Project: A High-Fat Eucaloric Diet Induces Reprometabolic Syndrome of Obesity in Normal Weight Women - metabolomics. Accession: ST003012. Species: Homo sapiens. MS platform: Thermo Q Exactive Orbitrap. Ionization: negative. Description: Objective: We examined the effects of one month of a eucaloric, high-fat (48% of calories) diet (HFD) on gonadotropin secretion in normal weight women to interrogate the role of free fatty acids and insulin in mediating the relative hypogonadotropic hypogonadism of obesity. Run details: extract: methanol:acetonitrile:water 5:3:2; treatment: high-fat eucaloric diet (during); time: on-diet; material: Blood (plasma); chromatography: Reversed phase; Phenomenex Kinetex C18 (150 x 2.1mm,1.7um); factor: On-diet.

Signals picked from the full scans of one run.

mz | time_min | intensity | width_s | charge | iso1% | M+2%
182.923 | 1.42 | 1.3e4 | 2 | - | - | -
222.936 | 1.42 | 1.1e4 | 2 | - | - | -
190.954 | 1.43 | 3.3e5 | 3 | - | - | -
256.927 | 1.43 | 1.1e5 | 3 | - | - | -
230.955 | 1.43 | 9.7e4 | 4 | - | - | -
206.898 | 1.43 | 8.8e4 | 4 | - | - | -
150.961 | 1.43 | 7.6e4 | 3 | - | - | -
163.967 | 1.43 | 5.4e4 | 4 | - | - | -
144.974 | 1.43 | 4.8e4 | 3 | - | - | -
168.972 | 1.43 | 4.6e4 | 3 | - | - | -
296.920 | 1.43 | 4.3e4 | 3 | - | - | -
144.922 | 1.43 | 3.4e4 | 39 | - | - | -
182.988 | 1.43 | 3.4e4 | 4 | - | - | -
208.921 | 1.43 | 3.3e4 | 3 | - | - | -
252.938 | 1.43 | 3.2e4 | 3 | - | - | -
224.942 | 1.43 | 3.0e4 | 3 | - | - | -
246.891 | 1.43 | 2.6e4 | 3 | - | - | -
322.949 | 1.43 | 2.5e4 | 4 | - | - | -
230.947 | 1.43 | 2.3e4 | 2 | - | - | -
178.980 | 1.43 | 2.0e4 | 5 | - | - | -
124.982 | 1.43 | 1.8e4 | 2 | - | - | -
118.950 | 1.43 | 1.7e4 | 5 | - | - | -
115.001 | 1.43 | 1.7e4 | 4 | - | - | -
126.904 | 1.43 | 1.3e4 | 44 | - | - | -
241.945 | 1.43 | 1.2e4 | 3 | - | - | -
104.953 | 1.44 | 3.3e4 | 5 | - | - | -
152.977 | 1.44 | 3.4e5 | 4 | - | - | -
286.938 | 1.44 | 2.4e5 | 3 | - | - | -
354.925 | 1.44 | 1.9e5 | 3 | - | - | -
258.943 | 1.44 | 1.8e5 | 3 | - | - | -
326.930 | 1.44 | 1.6e5 | 3 | - | - | -
244.971 | 1.44 | 8.3e4 | 4 | - | - | -
324.915 | 1.44 | 8.2e4 | 3 | - | - | -
272.959 | 1.44 | 8.1e4 | 4 | - | - | -
394.918 | 1.44 | 8.0e4 | 3 | - | - | -
392.902 | 1.44 | 4.3e4 | 3 | - | - | -
274.886 | 1.44 | 3.0e4 | 4 | - | - | -
338.930 | 1.44 | 2.6e4 | 3 | - | - | -
266.953 | 1.44 | 2.5e4 | 4 | - | - | -
406.918 | 1.44 | 2.5e4 | 3 | - | - | -
330.915 | 1.44 | 2.4e4 | 3 | - | - | -
298.943 | 1.44 | 2.2e4 | 3 | - | - | -
364.907 | 1.44 | 2.0e4 | 2 | - | - | -
344.931 | 1.44 | 1.9e4 | 3 | - | - | -
199.070 | 1.44 | 1.8e4 | 7 | - | - | -
320.925 | 1.44 | 1.5e4 | 2 | - | - | -
342.873 | 1.44 | 1.5e4 | 3 | - | - | -
232.966 | 1.45 | 2.6e5 | 5 | - | - | -
302.969 | 1.45 | 2.3e5 | 4 | - | - | -
300.953 | 1.45 | 2.0e5 | 3 | - | - | -
220.965 | 1.45 | 1.8e5 | 4 | - | - | -
288.953 | 1.45 | 1.7e5 | 3 | - | - | -
368.941 | 1.45 | 1.7e5 | 4 | - | - | -
128.979 | 1.45 | 1.0e5 | 4 | - | - | -
102.955 | 1.45 | 9.3e4 | 5 | - | - | -
436.928 | 1.45 | 9.3e4 | 3 | - | - | -
370.957 | 1.45 | 8.6e4 | 3 | - | - | -
422.913 | 1.45 | 8.6e4 | 3 | - | - | -
356.941 | 1.45 | 7.5e4 | 3 | - | - | -
340.946 | 1.45 | 7.1e4 | 4 | - | - | -
184.915 | 1.45 | 6.7e4 | 5 | - | - | -
408.934 | 1.45 | 4.6e4 | 3 | - | - | -
490.901 | 1.45 | 4.3e4 | 3 | - | - | -
462.906 | 1.45 | 4.2e4 | 2 | - | - | -
476.921 | 1.45 | 3.9e4 | 3 | - | - | -
422.949 | 1.45 | 3.1e4 | 4 | - | - | -
460.890 | 1.45 | 3.1e4 | 3 | - | - | -
312.959 | 1.45 | 2.4e4 | 7 | - | - | -
356.889 | 1.45 | 2.4e4 | 2 | - | - | -
530.893 | 1.45 | 2.4e4 | 2 | - | - | -
528.878 | 1.45 | 2.4e4 | 2 | - | - | -
412.918 | 1.45 | 2.2e4 | 2 | - | - | -
177.983 | 1.45 | 2.1e4 | 6 | - | - | -
474.905 | 1.45 | 2.1e4 | 2 | - | - | -
424.929 | 1.45 | 2.1e4 | 2 | - | - | -
398.903 | 1.45 | 1.8e4 | 2 | - | - | -
93.990 | 1.45 | 1.5e4 | 5 | - | - | -
542.893 | 1.45 | 1.4e4 | 2 | - | - | -
334.941 | 1.45 | 1.3e4 | 3 | - | - | -
218.963 | 1.46 | 7.0e4 | 42 | - | - | -
129.975 | 1.46 | 2.1e4 | 4 | - | - | -
116.924 | 1.46 | 2.0e4 | 2 | - | - | -
141.010 | 1.46 | 8.3e4 | 2 | - | - | -
229.019 | 1.46 | 4.8e4 | 2 | - | - | -
171.002 | 1.46 | 4.6e4 | 7 | - | - | -
438.944 | 1.46 | 3.9e4 | 3 | - | - | -
198.931 | 1.46 | 3.7e4 | 5 | - | - | -
490.937 | 1.46 | 3.0e4 | 3 | - | - | -
610.880 | 1.46 | 2.6e4 | 2 | - | - | -
544.908 | 1.46 | 2.4e4 | 3 | - | - | -
640.892 | 1.46 | 2.1e4 | 2 | - | - | -
140.980 | 1.46 | 1.6e4 | 5 | - | - | -
166.993 | 1.47 | 3.9e5 | 6 | - | - | -
234.981 | 1.47 | 2.2e5 | 4 | - | - | -
314.969 | 1.47 | 1.1e5 | 4 | - | - | -
450.944 | 1.47 | 9.7e4 | 4 | - | - | -
246.981 | 1.47 | 9.6e4 | 6 | - | - | -
258.987 | 1.47 | 6.6e4 | 5 | - | - | -
504.916 | 1.47 | 5.9e4 | 3 | - | - | -
586.919 | 1.47 | 4.2e4 | 3 | - | - | -
354.962 | 1.47 | 3.3e4 | 3 | - | - | -
654.907 | 1.47 | 3.1e4 | 3 | - | - | -
572.903 | 1.47 | 2.8e4 | 3 | - | - | -
384.936 | 1.47 | 2.5e4 | 4 | - | - | -
612.895 | 1.47 | 1.9e4 | 3 | - | - | -
626.912 | 1.47 | 1.8e4 | 2 | - | - | -
394.962 | 1.47 | 1.7e4 | 4 | - | - | -
286.974 | 1.47 | 1.7e4 | 4 | - | - | -
616.930 | 1.47 | 1.5e4 | 2 | - | - | -
534.926 | 1.47 | 1.3e4 | 2 | - | - | -
303.973 | 1.47 | 1.2e4 | 2 | - | - | -
178.972 | 1.47 | 1.1e4 | 6 | - | - | -
180.972 | 1.48 | 2.9e5 | 5 | - | - | -
316.985 | 1.48 | 2.8e5 | 5 | 1 | 8 | -
248.997 | 1.48 | 2.6e5 | 7 | 1 | 6 | -
248.961 | 1.48 | 2.5e5 | 5 | - | - | -
330.964 | 1.48 | 2.0e5 | 6 | 1 | 7 | -
382.957 | 1.48 | 1.6e5 | 4 | - | - | -
412.967 | 1.48 | 1.5e5 | 6 | - | - | -
384.972 | 1.48 | 1.0e5 | 4 | - | - | -
532.947 | 1.48 | 9.6e4 | 4 | - | - | -
316.948 | 1.48 | 8.7e4 | 4 | - | - | -
518.931 | 1.48 | 8.3e4 | 3 | - | - | -
398.951 | 1.48 | 6.9e4 | 4 | - | - | -
466.975 | 1.48 | 5.8e4 | 4 | - | - | -
452.960 | 1.48 | 4.8e4 | 3 | - | - | -
116.971 | 1.48 | 4.5e4 | 9 | - | - | -
114.989 | 1.48 | 4.1e4 | 6 | - | - | -
548.942 | 1.48 | 4.1e4 | 2 | - | - | -
466.939 | 1.48 | 3.3e4 | 4 | - | - | -
572.939 | 1.48 | 2.5e4 | 3 | - | - | -
558.924 | 1.48 | 2.5e4 | 3 | - | - | -
736.911 | 1.48 | 2.2e4 | 2 | - | - | -
630.946 | 1.48 | 2.2e4 | 4 | - | - | -
118.968 | 1.48 | 2.0e4 | 9 | - | - | -
154.996 | 1.48 | 1.8e4 | 4 | - | - | -
640.927 | 1.48 | 1.6e4 | 2 | - | - | -
548.978 | 1.48 | 1.5e4 | 2 | - | - | -
176.046 | 1.48 | 1.5e4 | 28 | - | - | -
331.000 | 1.48 | 3.1e5 | 6 | 1 | 10 | -
398.988 | 1.48 | 1.3e5 | 5 | - | - | -
464.960 | 1.48 | 1.1e5 | 4 | - | - | -
480.955 | 1.48 | 6.8e4 | 5 | - | - | -
328.985 | 1.48 | 6.0e4 | 5 | - | - | -
600.935 | 1.48 | 5.8e4 | 3 | - | - | -
562.958 | 1.48 | 4.5e4 | 4 | - | - | -
682.938 | 1.48 | 4.4e4 | 4 | - | - | -
326.975 | 1.48 | 3.7e4 | 5 | - | - | -
504.952 | 1.48 | 2.4e4 | 3 | - | - | -
654.942 | 1.48 | 1.6e4 | 5 | - | - | -
396.972 | 1.49 | 1.4e5 | 6 | - | - | -
494.970 | 1.49 | 1.2e5 | 6 | 1 | 13 | -
546.963 | 1.49 | 1.1e5 | 5 | - | - | -
614.950 | 1.49 | 6.6e4 | 4 | - | - | -
480.991 | 1.49 | 6.4e4 | 5 | - | - | -
668.923 | 1.49 | 4.4e4 | 3 | - | - | -
644.962 | 1.49 | 4.2e4 | 6 | - | - | -
750.925 | 1.49 | 3.3e4 | 3 | - | - | -
586.955 | 1.49 | 2.6e4 | 3 | - | - | -
832.929 | 1.49 | 2.5e4 | 3 | - | - | -
462.950 | 1.49 | 1.9e4 | 4 | - | - | -
726.965 | 1.49 | 1.8e4 | 4 | - | - | -
158.006 | 1.49 | 1.7e4 | 9 | - | - | -
436.964 | 1.49 | 1.7e4 | 3 | - | - | -
544.953 | 1.49 | 1.5e4 | 3 | - | - | -
141.010 | 1.50 | 1.5e5 | 3 | - | - | -
696.954 | 1.50 | 6.2e4 | 4 | - | - | -
562.994 | 1.50 | 1.8e4 | 3 | - | - | -
128.003 | 1.50 | 3.6e5 | 4 | - | - | -
478.975 | 1.50 | 9.6e4 | 5 | - | - | -
141.029 | 1.50 | 4.1e4 | 3 | - | - | -
306.019 | 1.50 | 2.2e4 | 8 | - | - | -
413.004 | 1.51 | 1.4e5 | 6 | - | - | -
576.973 | 1.51 | 8.9e4 | 5 | 1 | 18 | -
126.995 | 1.51 | 7.6e4 | 4 | - | - | -
778.958 | 1.51 | 4.5e4 | 4 | - | - | -
126.993 | 1.51 | 3.2e4 | 6 | - | - | -
577.010 | 1.51 | 1.8e4 | 6 | - | - | -
640.971 | 1.51 | 1.7e4 | 2 | - | - | -
668.959 | 1.51 | 1.6e4 | 3 | - | - | -
538.996 | 1.51 | 1.3e4 | 2 | - | - | -
426.983 | 1.51 | 3.3e5 | 8 | 1 | 10 | -
345.016 | 1.51 | 3.3e5 | 9 | 1 | 9 | -
508.986 | 1.51 | 2.6e5 | 7 | 1 | 15 | -
560.978 | 1.51 | 1.1e5 | 5 | - | - | -
628.966 | 1.51 | 9.7e4 | 5 | - | - | -
642.982 | 1.51 | 8.4e4 | 5 | - | - | -
410.988 | 1.51 | 8.0e4 | 9 | - | - | -
509.022 | 1.51 | 6.6e4 | 8 | - | - | -
492.991 | 1.51 | 6.5e4 | 7 | - | - | -
490.981 | 1.51 | 4.6e4 | 6 | - | - | -
792.972 | 1.51 | 4.4e4 | 4 | - | - | -
740.982 | 1.51 | 3.7e4 | 4 | - | - | -
764.942 | 1.51 | 3.5e4 | 3 | - | - | -
846.944 | 1.51 | 3.2e4 | 4 | - | - | -
572.984 | 1.51 | 2.8e4 | 7 | - | - | -
476.965 | 1.51 | 2.7e4 | 7 | - | - | -
158.938 | 1.51 | 2.6e4 | 6 | - | - | -
836.999 | 1.51 | 2.4e4 | 4 | - | - | -
558.968 | 1.51 | 2.0e4 | 5 | - | - | -
928.946 | 1.51 | 1.4e4 | 3 | - | - | -
590.989 | 1.52 | 1.9e5 | 7 | 1 | 14 | -
427.019 | 1.52 | 1.5e5 | 7 | 1 | 11 | -
277.995 | 1.52 | 1.1e5 | 10 | - | - | -
442.002 | 1.52 | 8.3e4 | 8 | - | - | -
710.969 | 1.52 | 7.9e4 | 4 | - | - | -
658.978 | 1.52 | 7.7e4 | 5 | - | - | -
524.005 | 1.52 | 7.6e4 | 8 | 1 | 21 | -
495.007 | 1.52 | 7.2e4 | 5 | - | - | -
860.960 | 1.52 | 3.8e4 | 5 | - | - | -
874.975 | 1.52 | 3.7e4 | 6 | - | - | -
408.978 | 1.52 | 3.1e4 | 10 | - | - | -
263.980 | 1.52 | 3.0e4 | 7 | - | - | -
127.008 | 1.52 | 2.4e4 | 4 | - | - | -
662.958 | 1.52 | 1.8e4 | 1 | - | - | -
682.973 | 1.52 | 1.6e4 | 4 | - | - | -
672.993 | 1.53 | 1.3e5 | 6 | 1 | 21 | -
574.994 | 1.53 | 5.9e4 | 7 | - | - | -
414.007 | 1.53 | 1.6e4 | 3 | - | - | -
263.013 | 1.54 | 3.6e5 | 10 | - | - | -
769.011 | 1.54 | 1.0e5 | 5 | 1 | 23 | -
754.997 | 1.54 | 7.4e4 | 4 | - | - | -
185.017 | 1.54 | 7.0e4 | 5 | - | - | -
724.985 | 1.54 | 7.0e4 | 5 | - | - | -
140.970 | 1.54 | 6.3e4 | 6 | - | - | -
656.997 | 1.54 | 4.7e4 | 4 | - | - | -
797.043 | 1.54 | 4.7e4 | 6 | - | - | -
340.990 | 1.54 | 4.4e4 | 12 | - | - | -
851.014 | 1.54 | 4.1e4 | 7 | - | - | -
739.000 | 1.54 | 3.8e4 | 5 | - | - | -
865.030 | 1.54 | 3.2e4 | 6 | - | - | -
586.999 | 1.54 | 2.1e4 | 7 | - | - | -
68.781 | 1.54 | 1.9e4 | 2 | - | - | -
167.057 | 1.54 | 1.7e4 | 15 | - | - | -
277.988 | 1.54 | 1.6e4 | 6 | - | - | -
879.046 | 1.54 | 1.5e4 | 2 | - | - | -
605.005 | 1.54 | 3.5e5 | 7 | 1 | 19 | 6
687.008 | 1.54 | 2.4e5 | 6 | 1 | 18 | -
715.040 | 1.54 | 1.6e5 | 6 | 1 | 24 | -
783.027 | 1.54 | 8.3e4 | 6 | - | - | -
126.995 | 1.54 | 8.2e4 | 2 | - | - | -
82.002 | 1.54 | 6.5e4 | 6 | - | - | -
357.037 | 1.54 | 5.3e4 | 7 | - | - | -
504.997 | 1.54 | 4.5e4 | 8 | - | - | -
806.989 | 1.54 | 4.3e4 | 4 | - | - | -
888.991 | 1.54 | 2.9e4 | 6 | - | - | -
654.987 | 1.54 | 2.1e4 | 4 | - | - | -
821.003 | 1.54 | 1.9e4 | 4 | - | - | -
701.024 | 1.55 | 2.7e5 | 6 | - | - | -
292.003 | 1.55 | 3.4e4 | 9 | - | - | -
422.993 | 1.55 | 2.9e4 | 9 | - | - | -
521.043 | 1.55 | 2.3e4 | 6 | - | - | -
443.004 | 1.55 | 1.8e4 | 4 | - | - | -
171.027 | 1.55 | 1.7e4 | 2 | - | - | -
83.010 | 1.55 | 1.3e4 | 3 | - | - | -
375.015 | 1.56 | 6.4e4 | 8 | - | - | -
822.962 | 1.57 | 3.4e4 | 6 | - | - | -
784.030 | 1.57 | 2.7e4 | 4 | - | - | -
69.016 | 1.57 | 2.1e4 | 4 | - | - | -
195.996 | 1.57 | 1.8e4 | 4 | - | - | -
633.036 | 1.58 | 3.8e5 | 6 | 1 | 20 | -
125.042 | 1.58 | 2.8e5 | 9 | - | - | -
127.995 | 1.58 | 2.1e5 | 10 | - | - | -
100.998 | 1.58 | 1.7e5 | 2 | - | - | -
538.021 | 1.58 | 1.5e5 | 7 | 1 | 27 | -
731.013 | 1.58 | 1.3e5 | 4 | - | - | -
606.963 | 1.58 | 1.3e5 | 5 | 1 | 18 | -
124.000 | 1.58 | 1.0e5 | 10 | - | - | -
688.968 | 1.58 | 1.0e5 | 5 | - | - | -
207.046 | 1.58 | 8.9e4 | 8 | - | - | -
113.992 | 1.58 | 8.7e4 | 8 | - | - | -
289.050 | 1.58 | 8.5e4 | 7 | - | - | -
784.985 | 1.58 | 8.2e4 | 6 | - | - | -
111.026 | 1.58 | 7.7e4 | 10 | - | - | -
142.011 | 1.58 | 6.6e4 | 14 | - | - | -
275.034 | 1.58 | 5.8e4 | 9 | - | - | -
371.053 | 1.58 | 5.7e4 | 6 | - | - | -
813.017 | 1.58 | 5.3e4 | 4 | - | - | -
702.027 | 1.58 | 5.1e4 | 7 | - | - | -
770.970 | 1.58 | 5.0e4 | 5 | - | - | -
718.001 | 1.58 | 4.7e4 | 4 | 1 | 46 | -
73.015 | 1.58 | 4.3e4 | 50 | - | - | -
881.003 | 1.58 | 4.2e4 | 4 | - | - | -
453.056 | 1.58 | 4.0e4 | 6 | - | - | -
439.040 | 1.58 | 4.0e4 | 6 | - | - | -
703.986 | 1.58 | 3.9e4 | 4 | - | - | -
264.016 | 1.58 | 2.7e4 | 10 | - | - | -
343.021 | 1.58 | 2.7e4 | 7 | - | - | -
209.999 | 1.58 | 2.6e4 | 10 | - | - | -
309.105 | 1.58 | 2.2e4 | 2 | - | - | -
171.047 | 1.58 | 2.2e4 | 3 | - | - | -
425.025 | 1.58 | 2.1e4 | 4 | - | - | -
70.338 | 1.58 | 1.8e4 | 4 | - | - | -
635.998 | 1.59 | 5.9e4 | 6 | - | - | -
651.010 | 1.59 | 3.6e4 | 5 | - | - | -
76.003 | 1.59 | 3.5e4 | 57 | - | - | -
808.946 | 1.59 | 2.8e4 | 4 | - | - | -
852.971 | 1.59 | 2.7e4 | 4 | - | - | -
658.954 | 1.60 | 3.3e4 | 4 | - | - | -
588.958 | 1.60 | 1.6e4 | 4 | - | - | -
620.979 | 1.60 | 2.8e5 | 5 | - | - | -
649.010 | 1.60 | 2.7e5 | 4 | 1 | 24 | -
716.998 | 1.60 | 2.2e5 | 5 | - | - | -
702.982 | 1.60 | 1.8e5 | 5 | - | - | -
799.001 | 1.60 | 7.8e4 | 6 | - | - | -
636.994 | 1.60 | 4.4e4 | 5 | - | - | -
195.992 | 1.60 | 4.0e4 | 7 | - | - | -
590.968 | 1.60 | 3.9e4 | 5 | - | - | -
866.988 | 1.60 | 3.8e4 | 4 | - | - | -
592.947 | 1.60 | 3.7e4 | 9 | - | - | -
193.030 | 1.60 | 3.4e4 | 8 | - | - | -
278.996 | 1.60 | 3.3e4 | 3 | - | - | -
108.005 | 1.60 | 3.3e4 | 12 | - | - | -
762.962 | 1.60 | 3.3e4 | 4 | - | - | -
524.995 | 1.60 | 3.1e4 | 5 | - | - | -
622.979 | 1.60 | 3.0e4 | 7 | - | - | -
520.970 | 1.60 | 2.9e4 | 5 | - | - | -
732.017 | 1.60 | 2.7e4 | 4 | - | - | -
112.988 | 1.60 | 2.0e4 | 9 | - | - | -
140.034 | 1.60 | 1.5e4 | 2 | - | - | -
456.972 | 1.61 | 3.8e5 | 5 | - | - | -
538.976 | 1.61 | 3.7e5 | 5 | 1 | 11 | -
141.010 | 1.61 | 3.6e5 | 9 | - | - | -
582.981 | 1.61 | 2.1e5 | 5 | 1 | 20 | 13
141.023 | 1.61 | 1.4e5 | 9 | - | - | -
664.984 | 1.61 | 1.3e5 | 4 | 1 | 26 | -
389.989 | 1.61 | 1.2e5 | 5 | - | - | -
126.995 | 1.61 | 1.1e5 | 4 | - | - | -
322.995 | 1.61 | 9.5e4 | 5 | - | - | -
307.028 | 1.61 | 9.5e4 | 8 | - | - | -
140.999 | 1.61 | 6.8e4 | 2 | - | - | -
746.988 | 1.61 | 6.4e4 | 5 | - | - | -
141.034 | 1.61 | 6.4e4 | 2 | - | - | -
127.006 | 1.61 | 4.7e4 | 12 | - | - | -
800.959 | 1.61 | 4.6e4 | 4 | - | - | -
814.976 | 1.61 | 3.9e4 | 4 | - | - | -
223.008 | 1.61 | 3.9e4 | 8 | - | - | -
508.965 | 1.61 | 3.2e4 | 5 | - | - | -
740.958 | 1.61 | 3.1e4 | 4 | - | - | -
211.008 | 1.61 | 2.7e4 | 11 | - | - | -
97.026 | 1.61 | 2.5e4 | 3 | - | - | -
126.985 | 1.61 | 2.5e4 | 4 | - | - | -
896.977 | 1.61 | 2.4e4 | 3 | - | - | -
726.942 | 1.61 | 2.1e4 | 8 | - | - | -
290.991 | 1.61 | 2.0e4 | 7 | - | - | -
208.994 | 1.61 | 1.7e4 | 3 | - | - | -
650.969 | 1.62 | 1.8e5 | 5 | 1 | 16 | -
636.953 | 1.62 | 1.4e5 | 4 | 1 | 19 | 20
732.972 | 1.62 | 1.1e5 | 4 | 1 | 25 | -
390.982 | 1.62 | 7.3e4 | 5 | - | - | -
501.981 | 1.62 | 3.2e4 | 4 | - | - | -
195.038 | 1.62 | 2.9e4 | 5 | - | - | -
828.990 | 1.62 | 2.7e4 | 4 | - | - | -
786.943 | 1.62 | 2.7e4 | 4 | - | - | -
644.940 | 1.62 | 2.6e4 | 8 | - | - | -
882.962 | 1.62 | 2.5e4 | 4 | - | - | -
506.954 | 1.62 | 2.5e4 | 4 | - | - | -
674.951 | 1.62 | 2.3e4 | 9 | - | - | -
525.963 | 1.62 | 2.1e4 | 3 | - | - | -
172.022 | 1.62 | 1.8e4 | 3 | - | - | -
141.011 | 1.62 | 2.6e5 | 3 | - | - | -
126.996 | 1.62 | 1.2e5 | 6 | - | - | -
140.971 | 1.62 | 5.1e4 | 3 | - | - | -
141.005 | 1.62 | 5.0e4 | 8 | - | - | -
621.982 | 1.62 | 3.4e4 | 5 | - | - | -
308.980 | 1.63 | 8.4e4 | 5 | - | - | -
227.101 | 1.63 | 6.3e4 | 7 | - | - | -
704.941 | 1.63 | 5.3e4 | 5 | - | - | -
540.973 | 1.63 | 3.9e4 | 5 | - | - | -
157.011 | 1.63 | 3.9e4 | 16 | - | - | -
756.932 | 1.63 | 2.8e4 | 2 | - | - | -
155.032 | 1.63 | 2.4e4 | 9 | - | - | -
690.925 | 1.63 | 2.4e4 | 3 | - | - | -
742.916 | 1.63 | 2.3e4 | 2 | - | - | -
418.975 | 1.63 | 3.4e5 | 4 | 1 | 11 | 13
568.965 | 1.63 | 2.3e5 | 5 | 1 | 15 | 17
500.978 | 1.63 | 2.2e5 | 4 | - | - | -
554.950 | 1.63 | 1.7e5 | 4 | - | - | -
442.957 | 1.63 | 1.5e5 | 5 | - | - | -
524.960 | 1.63 | 1.4e5 | 6 | - | - | -
718.956 | 1.63 | 9.3e4 | 5 | 1 | 20 | -
307.985 | 1.63 | 9.0e4 | 5 | - | - | -
622.937 | 1.63 | 6.9e4 | 4 | - | - | -
666.943 | 1.63 | 6.2e4 | 4 | - | - | -
428.977 | 1.63 | 5.6e4 | 4 | - | - | -
734.930 | 1.63 | 4.9e4 | 3 | - | - | -
748.946 | 1.63 | 4.5e4 | 4 | - | - | -
576.952 | 1.63 | 4.4e4 | 4 | - | - | -
502.976 | 1.63 | 4.0e4 | 4 | - | - | -
592.926 | 1.63 | 3.3e4 | 5 | - | - | -
562.937 | 1.63 | 3.2e4 | 4 | - | - | -
494.949 | 1.63 | 3.2e4 | 5 | - | - | -
652.968 | 1.63 | 3.1e4 | 4 | - | - | -
510.980 | 1.63 | 3.0e4 | 4 | - | - | -
674.927 | 1.63 | 2.7e4 | 4 | - | - | -
263.980 | 1.63 | 2.3e4 | 3 | - | - | -
584.939 | 1.64 | 8.7e4 | 3 | - | - | -
442.992 | 1.64 | 5.9e4 | 6 | - | - | -
598.955 | 1.64 | 5.8e4 | 4 | - | - | -
680.958 | 1.64 | 3.6e4 | 4 | - | - | -
